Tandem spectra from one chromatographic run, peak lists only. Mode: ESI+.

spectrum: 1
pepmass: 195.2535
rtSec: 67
mz_values: [118.928,119.114,121.116,123.100,125.021,135.052,135.961,136.151,146.052,146.928,151.152,153.031,161.866,163.022,165.054,167.049,175.149,175.867,176.089,176.982,177.188,178.985,193.084]
intensity_values: [3,32,17,14,5,5,8,3,4,11,100,76,11,24,11,3,9,17,24,21,9,3,6]

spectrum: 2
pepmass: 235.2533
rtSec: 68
mz_values: [105.067,117.090,119.090,131.117,139.067,147.040,151.090,157.122,159.047,161.099,175.114,176.164,176.992,179.097,185.022,189.107,189.975,191.083,193.013,193.227,195.012,202.057,203.080,205.130,206.061,207.086,215.050,217.069]
intensity_values: [9,15,9,17,19,48,18,37,99,29,40,43,12,17,52,96,26,100,18,11,11,10,71,8,8,31,32,35]

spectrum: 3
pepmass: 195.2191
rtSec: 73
mz_values: [109.051,111.137,116.835,124.990,135.084,136.035,144.990,147.146,150.140,151.093,152.053,153.142,162.991,164.990,166.030,166.183,167.021,169.834,170.878,175.089,175.979,176.802,176.947,184.959,186.990,192.926]
intensity_values: [6,8,8,8,13,53,12,12,10,82,10,100,22,8,6,7,4,15,4,44,74,31,24,13,18,4]

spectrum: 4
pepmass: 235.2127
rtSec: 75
mz_values: [105.077,119.055,131.079,133.085,135.125,147.163,151.052,157.080,159.076,161.104,175.092,176.134,177.046,179.027,185.059,187.119,189.069,189.934,191.189,193.150,199.024,202.012,203.040,205.055,207.014,215.019,216.805,217.073]
intensity_values: [12,12,25,13,10,26,10,33,100,25,80,35,8,9,42,10,92,23,75,22,9,10,57,16,39,9,12,47]

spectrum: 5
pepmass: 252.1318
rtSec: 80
mz_values: [116.096,139.009,141.086,145.122,158.021,160.052,162.985,164.081,168.088,169.061,175.184,176.176,177.033,178.135,187.145,191.090,205.088,206.070,207.067,210.231,210.839,219.021,219.935,222.116,225.117,232.065,233.066,234.084]
intensity_values: [9,15,26,9,8,8,9,59,14,10,8,7,14,19,8,7,23,100,10,9,8,39,9,8,7,63,54,19]

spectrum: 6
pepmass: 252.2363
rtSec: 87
mz_values: [116.134,141.073,158.098,159.086,164.103,168.997,173.052,175.061,177.051,177.980,189.043,192.087,195.033,205.075,206.088,206.942,208.102,209.094,216.095,219.083,219.993,220.181,221.991,223.031,223.996,232.112,233.085,234.044]
intensity_values: [23,7,10,7,25,7,7,12,14,21,7,12,8,18,100,24,7,10,10,33,11,9,11,8,24,53,55,13]

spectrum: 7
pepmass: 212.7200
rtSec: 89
mz_values: [107.124,108.111,109.059,119.045,123.119,126.928,135.014,137.100,138.077,139.055,143.053,149.084,151.101,155.153,161.053,167.115,180.088,181.028,183.147,183.941,185.014,193.088,193.911,194.100,195.020,195.160]
intensity_values: [21,21,14,22,16,14,5,5,28,56,6,6,67,20,9,10,11,31,37,6,6,100,18,24,100,9]

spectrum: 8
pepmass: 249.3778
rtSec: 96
mz_values: [105.078,109.056,111.022,115.022,121.048,122.128,155.084,159.147,165.147,171.115,174.209,174.928,175.986,191.053,199.928,201.084,202.083,203.258,205.928,210.022,213.050,218.951,221.022,228.992,230.074,230.974,231.976,233.061]
intensity_values: [62,85,20,25,20,63,29,29,76,37,21,68,83,20,59,33,19,50,28,48,24,44,34,81,100,65,80,75]

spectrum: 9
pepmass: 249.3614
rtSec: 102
mz_values: [101.136,105.054,117.053,122.047,137.178,139.959,148.964,149.865,151.957,161.211,163.136,167.990,171.178,173.994,176.991,179.177,187.128,203.110,203.922,207.125,220.963,222.085,229.047,230.033,231.097,232.093,236.053,246.991]
intensity_values: [9,23,21,48,12,10,19,14,21,18,19,10,13,17,12,11,16,46,100,40,30,10,57,29,46,42,16,25]

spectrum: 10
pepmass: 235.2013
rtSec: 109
mz_values: [119.072,131.067,133.084,135.033,139.045,141.074,144.084,147.131,151.059,157.089,159.071,161.079,163.137,165.061,167.094,175.102,176.172,179.043,185.091,189.085,189.949,191.132,193.062,201.030,203.086,205.056,207.109,217.111]
intensity_values: [14,20,11,22,15,8,16,31,15,40,100,20,8,11,14,34,33,18,38,82,14,52,24,10,71,9,53,33]

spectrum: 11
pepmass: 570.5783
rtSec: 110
mz_values: [187.053,199.834,282.019,282.898,300.241,358.991,409.174,472.904,474.934,488.679,488.994,489.206,504.491,505.999,507.102,507.966,508.195,509.679,512.195,512.494,514.178,522.181,523.658,526.253,551.105,551.520,551.958,552.854]
intensity_values: [21,15,15,15,18,16,19,14,14,18,30,30,14,29,100,21,16,14,18,22,18,14,26,18,37,15,30,16]

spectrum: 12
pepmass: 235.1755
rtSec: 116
mz_values: [121.156,131.123,133.134,135.067,139.046,141.054,147.095,157.123,159.097,161.045,165.132,173.145,175.136,176.128,179.137,185.071,189.100,189.981,191.104,192.009,193.118,202.031,203.081,204.109,205.030,207.189,216.015,217.075]
intensity_values: [6,24,9,14,15,7,23,29,75,26,9,11,40,27,15,43,100,11,53,7,17,12,47,7,16,28,7,27]

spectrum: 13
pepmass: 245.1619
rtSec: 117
mz_values: [105.114,120.107,125.058,131.022,136.076,147.053,163.084,173.897,183.030,184.055,187.141,199.079,200.054,203.808,207.179,208.041,209.038,214.953,215.194,217.123,221.909,224.788,225.078,226.036,226.904,227.104,228.053,234.167]
intensity_values: [10,93,20,16,11,20,9,13,31,11,21,21,21,22,19,27,29,10,10,100,18,9,21,36,16,20,19,17]

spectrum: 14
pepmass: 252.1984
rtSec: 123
mz_values: [116.054,135.095,139.136,141.148,149.942,157.970,158.961,164.087,167.116,175.060,176.086,177.024,178.069,192.116,193.084,204.059,205.024,206.098,206.935,207.113,209.244,219.052,223.861,232.033,233.089,233.990,234.970,235.989]
intensity_values: [7,10,16,13,15,13,8,35,7,24,12,7,18,12,10,7,17,100,9,12,11,28,10,85,49,13,13,13]

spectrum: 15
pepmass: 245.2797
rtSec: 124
mz_values: [120.139,130.046,131.092,133.053,144.022,164.991,172.947,175.109,184.086,185.084,187.096,198.182,199.053,201.066,203.985,209.171,213.040,215.050,216.115,217.109,222.821,224.837,225.049,225.237,225.933,227.053,227.989,233.116]
intensity_values: [99,57,45,35,22,27,52,28,19,25,100,20,28,25,20,38,24,62,22,77,62,26,90,19,52,30,20,46]

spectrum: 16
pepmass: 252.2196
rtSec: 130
mz_values: [116.074,147.058,157.941,160.040,164.103,175.170,176.144,178.045,193.175,204.018,205.069,206.059,206.922,207.160,209.086,209.262,211.931,219.034,219.998,220.932,223.209,224.124,232.064,232.238,233.115,233.971,236.937,237.991]
intensity_values: [24,7,9,14,28,7,7,26,8,15,20,100,27,16,26,12,11,12,15,9,7,12,64,14,45,15,8,7]

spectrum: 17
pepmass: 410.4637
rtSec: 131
mz_values: [121.147,141.116,162.112,163.162,190.043,191.090,203.991,283.188,284.121,288.886,289.112,295.742,312.270,319.395,336.085,347.059,357.303,365.906,367.022,368.909,371.179,374.955,387.858,391.177,392.007,392.176,393.185,394.043]
intensity_values: [6,6,40,13,80,6,11,100,22,16,21,7,5,5,16,6,6,14,9,9,6,6,12,10,15,14,9,7]

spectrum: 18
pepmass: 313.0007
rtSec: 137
mz_values: [109.137,113.088,122.899,133.115,148.053,177.139,211.022,213.053,230.049,239.227,245.053,251.175,252.085,253.111,263.022,266.232,268.179,271.721,272.091,273.243,283.810,293.134,294.080,295.086,295.349,295.896,299.959,308.771]
intensity_values: [61,26,23,26,21,22,22,33,24,45,21,74,76,100,30,31,25,22,27,29,32,64,82,48,30,29,34,40]

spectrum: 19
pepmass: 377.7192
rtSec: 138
mz_values: [120.115,121.041,141.147,157.096,158.996,162.961,171.054,189.053,194.996,196.163,197.094,198.151,199.098,209.173,249.102,251.126,252.179,253.116,277.168,293.078,316.052,332.026,337.991,343.037,349.171,359.297,360.161,361.224]
intensity_values: [9,9,12,18,8,8,25,7,21,12,16,12,12,17,9,100,16,14,22,10,9,13,11,8,7,9,7,16]

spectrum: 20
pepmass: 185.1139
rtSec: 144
mz_values: [111.082,127.022,140.900,141.089,141.927,142.905,143.131,143.957,155.081,159.948,161.927,165.087,166.005,167.059,168.053]
intensity_values: [4,13,11,12,100,25,7,4,2,30,4,32,3,7,2]

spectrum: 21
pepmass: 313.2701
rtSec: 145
mz_values: [110.944,123.051,125.073,147.081,179.022,203.209,204.835,208.178,220.990,227.116,237.063,238.968,239.229,249.160,253.043,253.932,254.970,257.149,266.036,267.110,293.316,294.042,294.244,294.934,295.205,296.054,297.092,298.960]
intensity_values: [45,60,33,96,50,100,39,34,41,85,34,48,37,38,58,98,45,56,31,87,60,80,77,74,97,65,73,34]

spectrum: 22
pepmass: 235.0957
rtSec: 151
mz_values: [119.127,131.049,133.095,139.043,144.976,147.106,151.095,157.116,159.130,161.095,165.072,173.153,174.045,175.108,176.029,176.223,179.147,185.012,189.111,190.004,191.050,193.140,203.057,205.040,206.958,210.902,217.096,220.011]
intensity_values: [10,30,13,17,12,26,11,36,78,15,15,18,11,64,37,13,27,47,100,20,72,16,49,17,33,8,34,10]

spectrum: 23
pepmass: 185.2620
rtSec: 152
mz_values: [111.147,141.145,141.897,142.926,143.927,151.074,152.897,154.885,155.116,156.084,157.084,157.958,159.920,160.991,161.863,162.022,165.062,165.930,169.177]
intensity_values: [8,3,100,4,8,16,16,13,21,5,7,4,48,8,21,12,24,10,8]

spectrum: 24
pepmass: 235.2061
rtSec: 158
mz_values: [117.065,131.117,133.162,135.077,136.013,143.077,147.004,151.081,157.103,159.086,161.110,175.104,176.142,177.148,179.081,185.086,187.099,187.940,189.100,189.955,191.105,193.056,203.078,204.931,207.063,215.133,216.087,217.085]
intensity_values: [14,19,14,26,13,13,39,16,57,59,18,63,30,20,19,51,14,15,97,39,100,33,68,19,49,21,14,52]

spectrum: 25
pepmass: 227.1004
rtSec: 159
mz_values: [109.139,111.099,114.070,123.101,127.053,137.020,138.976,143.021,148.962,153.125,163.991,165.037,178.897,179.164,180.988,184.915,191.060,197.191,199.928,207.072,208.169,209.096,210.115,211.888]
intensity_values: [5,8,8,4,4,11,5,3,7,8,3,6,5,7,5,3,3,2,3,100,13,29,2,2]

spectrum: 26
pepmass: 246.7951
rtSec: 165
mz_values: [120.078,121.088,122.085,135.046,160.147,172.898,185.046,186.051,189.083,197.117,199.041,200.899,202.084,203.022,203.951,211.053,215.038,215.214,217.075,218.116,223.959,227.065,228.136,228.899,230.031,231.038,232.991,234.022]
intensity_values: [42,13,7,21,8,12,21,6,17,19,6,16,7,13,10,7,21,12,100,12,8,38,18,7,13,8,6,8]

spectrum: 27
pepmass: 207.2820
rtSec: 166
mz_values: [119.085,123.157,137.085,147.067,151.099,161.077,163.086,165.078,179.081,186.926,189.073]
intensity_values: [5,5,8,8,3,29,5,100,64,4,43]

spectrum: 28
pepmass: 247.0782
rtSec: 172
mz_values: [107.053,110.991,120.085,121.106,129.022,132.053,146.084,152.991,154.990,161.147,172.838,175.033,183.068,187.162,189.113,191.053,198.021,199.209,201.107,203.029,203.211,217.111,217.990,227.107,227.897,228.125,228.975,229.932]
intensity_values: [14,22,100,23,9,13,9,9,14,12,9,18,21,19,17,22,18,10,16,14,13,100,9,75,17,11,33,32]

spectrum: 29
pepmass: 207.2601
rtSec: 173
mz_values: [109.111,119.077,123.057,137.108,147.070,161.091,165.072,179.088,180.061,186.920,188.017,189.060]
intensity_values: [2,4,5,8,6,24,100,71,2,8,3,37]

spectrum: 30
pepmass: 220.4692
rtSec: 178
mz_values: [107.115,109.047,111.084,123.084,143.178,149.147,150.115,157.991,159.096,160.052,161.073,163.207,165.053,170.022,173.150,175.115,183.021,189.896,192.085,197.775,201.051,201.972,202.200,203.175,203.927,209.959]
intensity_values: [5,42,47,37,33,30,9,37,27,12,41,10,13,33,38,38,17,5,17,5,100,14,46,22,6,39]

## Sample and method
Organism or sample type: Fungi
Instrument: amaZon X
Preparation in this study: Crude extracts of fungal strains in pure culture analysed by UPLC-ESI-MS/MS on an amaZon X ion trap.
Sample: setting: root endosphere isolate; method: UPLC-ESI-MS/MS, amaZon X; material: crude extract of pure fungal culture
Study: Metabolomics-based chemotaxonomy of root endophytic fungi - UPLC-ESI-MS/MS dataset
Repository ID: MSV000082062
